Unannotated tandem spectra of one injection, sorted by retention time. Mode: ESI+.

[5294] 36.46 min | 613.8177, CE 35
[189.008,999]|[199.060,549]|[234.119,236]|[463.742,348]|[464.370,195]|[502.862,390]|[512.660,259]|[551.049,213]|[554.859,261]|[577.336,473]|[588.636,213]|[595.855,188]|[596.684,461]|[600.405,643]

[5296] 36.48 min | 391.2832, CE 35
[149.027,391]|[149.959,369]|[166.864,155]|[167.918,42]|[251.028,57]|[278.867,614]|[279.873,999]|[305.007,21]|[351.074,104]|[373.992,320]

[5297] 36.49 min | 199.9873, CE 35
[82.927,46]|[158.895,999]|[172.219,11]

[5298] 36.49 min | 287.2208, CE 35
[191.051,247]|[199.163,808]|[215.203,784]|[224.919,999]|[245.294,357]|[245.895,475]|[259.142,125]|[269.222,414]

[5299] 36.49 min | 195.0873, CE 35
[133.030,102]|[138.025,999]|[151.133,20]|[153.934,99]|[159.030,16]|[167.117,39]|[177.120,148]

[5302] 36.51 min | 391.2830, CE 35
[148.902,606]|[149.962,658]|[166.949,937]|[168.068,166]|[278.870,352]|[280.085,999]|[281.978,83]|[291.887,84]|[306.227,131]|[329.192,329]|[330.001,104]|[350.796,77]|[363.232,95]|[364.744,90]

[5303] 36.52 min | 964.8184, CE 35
[935.757,168]|[956.040,999]

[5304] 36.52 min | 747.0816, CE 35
[298.892,157]|[490.725,284]|[500.381,418]|[558.797,284]|[575.240,240]|[597.307,171]|[647.053,443]|[660.708,367]|[677.287,154]|[708.613,703]|[712.554,322]|[716.512,95]|[725.740,245]|[738.494,999]

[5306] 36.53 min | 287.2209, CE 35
[175.069,161]|[177.079,39]|[189.216,69]|[204.938,41]|[212.792,40]|[225.147,120]|[227.115,42]|[231.163,138]|[240.885,129]|[244.942,69]|[246.214,50]|[258.963,59]|[269.145,999]|[274.034,94]

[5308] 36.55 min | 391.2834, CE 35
[121.092,757]|[149.007,799]|[167.980,520]|[233.008,97]|[261.800,399]|[279.264,236]|[280.265,999]|[317.973,297]|[318.960,173]|[328.975,88]|[374.930,63]

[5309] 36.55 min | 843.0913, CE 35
[699.837,384]|[754.046,999]|[784.866,621]|[796.874,160]

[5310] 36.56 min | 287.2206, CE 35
[110.913,40]|[160.926,50]|[175.112,171]|[177.075,83]|[185.044,73]|[187.224,152]|[193.154,97]|[199.139,56]|[208.212,280]|[218.878,22]|[229.000,105]|[241.274,68]|[258.932,28]|[269.207,999]

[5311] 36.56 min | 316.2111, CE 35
[101.932,999]|[123.031,105]|[183.926,148]|[252.040,65]|[255.014,112]|[267.114,86]|[269.074,18]|[274.891,132]|[297.940,226]|[298.967,340]|[306.177,25]

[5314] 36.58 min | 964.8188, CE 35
[618.727,313]|[918.735,323]|[946.541,103]|[947.199,999]

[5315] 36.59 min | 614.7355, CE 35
[428.500,333]|[502.682,124]|[514.293,810]|[569.288,283]|[573.362,234]|[576.140,389]|[596.017,223]|[597.955,999]|[598.886,940]

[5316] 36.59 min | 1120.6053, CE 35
[878.003,233]|[989.762,868]|[990.446,999]

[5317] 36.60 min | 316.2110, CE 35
[101.973,999]|[114.898,353]|[123.164,459]|[184.013,592]|[201.165,119]|[226.283,104]|[232.015,141]|[252.972,203]|[255.177,748]|[258.168,141]|[263.045,311]|[267.276,141]|[289.070,136]|[298.370,565]

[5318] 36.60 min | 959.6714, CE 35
[338.901,227]|[415.483,569]|[733.074,999]|[894.245,736]

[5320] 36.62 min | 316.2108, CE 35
[101.896,999]|[257.291,469]|[293.302,573]|[298.722,238]

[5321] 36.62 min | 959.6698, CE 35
[270.674,180]|[870.816,343]|[941.698,999]|[942.681,170]

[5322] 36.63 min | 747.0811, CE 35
[478.423,501]|[601.363,394]|[633.431,999]|[704.664,124]|[710.833,301]|[719.506,998]|[722.660,101]|[729.065,258]

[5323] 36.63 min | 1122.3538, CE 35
[553.782,54]|[554.400,78]|[667.006,83]|[678.044,86]|[766.194,68]|[778.055,74]|[877.855,178]|[890.203,354]|[891.146,176]|[990.071,999]|[991.099,328]|[1012.396,228]|[1089.945,81]|[1112.374,59]

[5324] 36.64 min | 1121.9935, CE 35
[506.477,59]|[515.313,90]|[766.027,78]|[779.304,122]|[790.160,34]|[878.004,35]|[890.092,999]|[969.920,202]|[990.112,946]|[991.259,40]|[1069.704,67]|[1077.265,208]|[1078.532,102]|[1113.999,145]

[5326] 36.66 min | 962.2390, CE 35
[481.269,909]|[693.115,277]|[880.143,999]|[932.297,326]|[942.852,655]

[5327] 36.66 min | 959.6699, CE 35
[338.184,22]|[903.722,27]|[941.475,999]

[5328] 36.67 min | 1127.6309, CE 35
[550.188,999]|[774.677,268]

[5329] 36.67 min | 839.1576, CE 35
[635.592,999]

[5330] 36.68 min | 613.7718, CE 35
[183.908,211]|[331.858,439]|[517.068,999]|[594.839,940]|[596.353,257]

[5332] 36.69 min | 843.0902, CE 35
[367.950,999]|[473.360,859]|[803.324,299]|[824.815,516]

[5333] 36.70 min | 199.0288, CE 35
[81.048,347]|[82.951,122]|[93.096,341]|[95.085,449]|[97.020,129]|[97.976,168]|[99.988,277]|[107.064,171]|[110.983,394]|[113.865,130]|[121.052,221]|[138.909,173]|[157.950,999]|[181.133,795]

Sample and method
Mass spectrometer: LTQ-FT (Thermo Fisher Scientific)
Sample: blank injection
Data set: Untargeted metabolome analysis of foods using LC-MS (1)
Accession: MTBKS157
